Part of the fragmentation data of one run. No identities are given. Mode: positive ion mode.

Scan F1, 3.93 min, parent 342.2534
"Ion m/z","Relative"
"95.051","216"
"97.067","175"
"107.054","111"
"125.066","158"
"130.094","701"
"135.090","106"
"137.069","116"
"138.100","120"
"139.084","106"
"140.116","462"
"145.073","91"
"151.084","87"
"166.098","300"
"184.111","1000"
"194.132","356"
"210.129","110"
"216.140","217"
"217.066","281"
"226.161","973"
"227.167","128"
"324.239","248"
"325.240","106"

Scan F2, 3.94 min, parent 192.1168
"Ion m/z","Relative"
"91.019","479"
"107.017","92"
"109.034","109"
"119.019","1000"
"120.023","54"

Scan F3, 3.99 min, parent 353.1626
"Ion m/z","Relative"
"107.054","105"
"119.054","150"
"121.073","63"
"131.056","58"
"135.053","63"
"143.058","62"
"145.073","131"
"147.052","61"
"159.090","105"
"161.072","58"
"171.092","67"
"173.109","111"
"185.075","59"
"189.105","59"
"201.143","72"
"227.162","61"
"269.175","96"
"270.175","75"
"271.185","59"
"316.027","76"
"351.209","81"
"353.162","1000"

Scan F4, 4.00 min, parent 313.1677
"Ion m/z","Relative"
"129.042","31"
"131.056","136"
"143.057","34"
"145.037","87"
"145.074","48"
"157.076","102"
"159.056","1000"
"160.059","130"
"169.077","33"
"183.094","41"
"185.074","202"
"195.095","69"
"197.074","61"
"209.112","31"
"211.092","77"
"212.098","35"
"237.110","48"
"251.162","53"
"252.133","139"
"267.160","77"
"269.172","46"
"313.167","323"

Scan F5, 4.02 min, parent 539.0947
"Ion m/z","Relative"
"152.992","55"
"171.006","7"
"270.037","21"
"297.027","5"
"307.044","6"
"335.043","6"
"377.053","15"
"387.079","45"
"388.080","19"
"389.093","152"
"390.096","29"
"391.101","7"
"403.036","28"
"413.060","21"
"414.062","12"
"415.072","33"
"416.076","5"
"465.096","8"
"521.085","34"
"522.085","11"
"537.268","9"
"539.095","1000"

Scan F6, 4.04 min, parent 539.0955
"Ion m/z","Relative"
"121.000","9"
"152.992","46"
"171.007","7"
"241.034","6"
"270.036","24"
"271.043","9"
"337.025","8"
"387.078","75"
"388.080","21"
"389.094","82"
"390.100","16"
"403.038","16"
"413.058","37"
"414.064","11"
"415.072","15"
"421.048","8"
"465.090","15"
"497.086","6"
"521.085","49"
"522.089","17"
"537.285","6"
"539.095","1000"

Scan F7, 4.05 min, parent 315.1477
"Ion m/z","Relative"
"145.038","41"
"149.070","32"
"157.039","77"
"159.055","46"
"171.056","67"
"173.036","33"
"187.053","1000"
"188.057","114"
"199.053","161"
"213.072","238"
"227.125","49"
"269.138","31"
"315.146","47"

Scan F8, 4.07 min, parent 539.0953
"Ion m/z","Relative"
"152.992","15"
"241.036","6"
"270.040","21"
"271.042","7"
"311.042","13"
"337.024","7"
"377.057","7"
"387.079","63"
"388.083","13"
"389.093","22"
"403.037","12"
"413.058","40"
"414.062","12"
"415.073","9"
"421.047","20"
"431.069","7"
"465.093","8"
"521.086","54"
"522.090","18"
"523.087","6"
"537.333","7"
"539.095","1000"

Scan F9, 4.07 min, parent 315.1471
"Ion m/z","Relative"
"123.087","31"
"145.038","45"
"149.069","105"
"157.040","79"
"159.056","45"
"159.092","34"
"169.078","38"
"171.057","113"
"187.053","1000"
"188.057","129"
"197.112","58"
"199.054","159"
"211.128","36"
"213.071","265"
"214.074","41"
"227.125","58"
"253.179","76"
"269.138","49"
"271.190","73"
"315.146","66"

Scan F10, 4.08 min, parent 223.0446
"Ion m/z","Relative"
"73.010","56"
"150.998","103"
"169.009","73"
"190.979","419"
"191.981","64"
"192.976","62"
"207.012","667"
"208.013","86"
"208.991","1000"
"209.994","120"
"210.985","42"
"214.964","41"

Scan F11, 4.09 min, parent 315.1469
"Ion m/z","Relative"
"107.053","67"
"131.057","74"
"145.038","72"
"145.073","64"
"149.070","172"
"157.039","107"
"159.056","54"
"159.092","52"
"163.087","57"
"171.057","109"
"175.089","91"
"187.053","1000"
"188.056","158"
"197.110","92"
"199.055","166"
"211.127","79"
"213.072","304"
"215.124","55"
"227.125","52"
"253.178","90"
"271.190","93"
"315.147","62"

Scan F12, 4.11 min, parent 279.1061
"Ion m/z","Relative"
"173.027","112"
"174.032","31"
"201.026","1000"
"202.029","114"
"219.038","649"
"220.041","104"

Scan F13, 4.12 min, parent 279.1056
"Ion m/z","Relative"
"105.037","40"
"173.026","106"
"183.015","35"
"201.025","1000"
"202.029","107"
"219.038","532"
"220.042","81"

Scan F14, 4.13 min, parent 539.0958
"Ion m/z","Relative"
"184.051","1000"
"185.050","35"
"403.042","45"
"536.330","39"
"537.285","51"
"537.332","35"
"539.094","837"

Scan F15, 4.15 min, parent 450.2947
"Ion m/z","Relative"
"107.055","12"
"109.072","19"
"111.048","11"
"119.056","11"
"131.022","12"
"133.074","15"
"135.090","12"
"143.059","17"
"145.075","14"
"147.053","14"
"147.090","22"
"149.069","11"
"177.065","13"
"187.125","16"
"213.108","15"
"251.122","14"
"283.152","14"
"413.262","12"
"431.270","12"
"447.220","12"
"448.291","12"
"450.295","1000"

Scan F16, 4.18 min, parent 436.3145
"Ion m/z","Relative"
"119.056","6"
"147.017","6"
"434.301","6"
"436.316","1000"

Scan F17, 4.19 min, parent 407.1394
"Ion m/z","Relative"
"93.035","54"
"109.067","40"
"135.052","42"
"143.059","60"
"145.075","99"
"149.068","45"
"159.091","69"
"197.034","52"
"207.058","41"
"209.110","52"
"281.126","72"
"308.322","76"
"309.325","41"
"331.176","47"
"333.155","51"
"333.267","100"
"373.194","61"
"375.108","69"
"386.301","55"
"405.219","117"
"405.271","47"
"407.138","1000"

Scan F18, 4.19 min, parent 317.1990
"Ion m/z","Relative"
"105.037","142"
"109.069","238"
"119.055","182"
"121.070","161"
"123.087","139"
"131.057","138"
"133.073","310"
"143.059","135"
"145.075","258"
"147.053","1000"
"147.091","189"
"148.060","185"
"149.069","195"
"155.060","308"
"161.070","236"
"163.089","199"
"173.109","183"
"187.093","182"
"197.111","208"
"215.123","130"
"253.180","147"
"317.197","299"

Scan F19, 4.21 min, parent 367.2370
"Ion m/z","Relative"
"93.034","47"
"107.054","143"
"109.069","79"
"115.027","47"
"119.054","50"
"121.039","46"
"121.070","70"
"123.048","55"
"131.057","72"
"149.066","82"
"151.085","118"
"159.090","76"
"161.072","50"
"161.106","89"
"167.082","150"
"197.106","55"
"207.079","74"
"216.045","53"
"251.169","55"
"277.198","77"
"365.218","93"
"367.237","1000"

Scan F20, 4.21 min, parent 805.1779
"Ion m/z","Relative"
"147.017","389"
"148.021","62"
"168.999","31"
"355.074","39"
"373.082","56"
"459.095","46"
"519.123","1000"
"520.127","303"
"521.135","81"
"803.425","32"
"803.485","37"
"805.181","162"

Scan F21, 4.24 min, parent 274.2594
"Ion m/z","Relative"
"70.027","42"
"71.047","12"
"88.040","93"
"102.058","43"
"105.038","20"
"106.053","113"
"109.069","15"
"131.056","11"
"143.059","11"
"159.091","11"
"173.108","9"
"230.229","35"
"256.247","169"
"257.252","37"
"274.260","1000"

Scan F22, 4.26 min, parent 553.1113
"Ion m/z","Relative"
"124.969","7"
"184.050","111"
"185.054","12"
"284.052","22"
"285.057","6"
"401.094","69"
"402.098","14"
"403.100","6"
"417.049","6"
"427.078","46"
"428.078","16"
"445.090","9"
"520.073","8"
"521.084","41"
"522.089","16"
"535.098","33"
"536.103","10"
"551.261","7"
"551.335","6"
"553.112","1000"

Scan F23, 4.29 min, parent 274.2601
"Ion m/z","Relative"
"88.041","196"
"91.014","55"
"95.051","50"
"105.038","52"
"117.038","53"
"121.070","78"
"212.219","52"
"230.227","74"
"235.153","48"
"256.245","165"
"261.033","205"
"274.260","1000"

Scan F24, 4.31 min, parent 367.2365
"Ion m/z","Relative"
"95.050","84"
"107.054","89"
"119.055","79"
"121.070","35"
"123.050","37"
"123.086","53"
"131.056","57"
"133.073","82"
"145.035","37"
"145.073","74"
"149.069","60"
"163.085","39"
"167.077","44"
"179.011","41"
"185.112","65"
"197.112","64"
"198.115","40"
"253.178","193"
"254.176","35"
"269.174","47"
"365.219","122"
"367.237","1000"

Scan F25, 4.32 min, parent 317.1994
"Ion m/z","Relative"
"105.037","107"
"119.055","109"
"121.070","117"
"123.089","99"
"131.056","146"
"133.073","198"
"135.089","117"
"147.055","148"
"147.089","124"
"149.070","1000"
"159.093","132"
"163.088","109"
"175.087","139"
"189.107","99"
"197.111","115"
"199.126","104"
"201.106","99"
"201.142","115"
"211.128","155"
"253.179","191"
"271.190","155"
"317.199","315"

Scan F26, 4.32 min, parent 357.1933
"Ion m/z","Relative"
"79.017","33"
"95.051","29"
"107.053","39"
"131.058","29"
"137.071","37"
"149.068","36"
"155.060","37"
"157.077","49"
"159.090","37"
"163.090","35"
"173.106","30"
"179.011","101"
"183.097","39"
"191.050","36"
"197.115","54"
"211.131","125"
"253.178","302"
"254.187","34"
"267.050","35"
"283.079","38"
"299.191","35"
"357.194","1000"

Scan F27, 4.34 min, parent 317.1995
"Ion m/z","Relative"
"95.051","80"
"105.038","90"
"107.052","76"
"119.056","94"
"121.071","210"
"131.056","88"
"145.075","126"
"147.054","75"
"147.089","132"
"149.069","1000"
"150.073","149"
"159.090","80"
"163.087","129"
"171.093","74"
"175.087","98"
"189.106","95"
"197.111","113"
"201.144","85"
"211.129","75"
"253.179","115"
"271.189","118"
"317.200","132"

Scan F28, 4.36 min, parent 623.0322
"Ion m/z","Relative"
"125.962","41"
"269.924","41"
"287.934","35"
"289.928","52"
"290.913","40"
"329.947","40"
"331.943","120"
"333.938","37"
"351.951","74"
"393.963","235"
"395.959","43"
"413.970","137"
"415.966","119"
"455.982","169"
"457.979","60"
"475.989","216"
"477.985","322"
"478.982","42"
"540.004","834"
"541.004","109"
"558.015","296"
"623.032","1000"

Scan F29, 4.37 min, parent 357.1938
"Ion m/z","Relative"
"95.050","35"
"105.038","57"
"129.040","39"
"131.020","42"
"131.056","57"
"145.073","36"
"157.076","34"
"164.995","76"
"171.089","47"
"179.012","57"
"197.110","44"
"199.129","42"
"211.128","45"
"253.179","122"
"254.182","47"
"283.081","52"
"355.180","70"
"357.193","1000"

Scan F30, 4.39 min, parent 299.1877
"Ion m/z","Relative"
"121.070","32"
"130.049","44"
"131.057","110"
"145.074","1000"
"146.078","98"
"147.090","71"
"157.075","39"
"159.092","39"
"169.078","84"
"171.093","39"
"183.094","38"
"185.110","33"
"197.111","100"
"211.129","34"
"253.177","33"
"284.164","86"
"299.188","346"

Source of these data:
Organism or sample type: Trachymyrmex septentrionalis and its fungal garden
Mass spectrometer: impact HD
Run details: chamber: top; latitude and longitude as deposited: 34.70 N, 78.62 W; material: fungus garden; extract: dichloromethane:methanol 2:1
Study: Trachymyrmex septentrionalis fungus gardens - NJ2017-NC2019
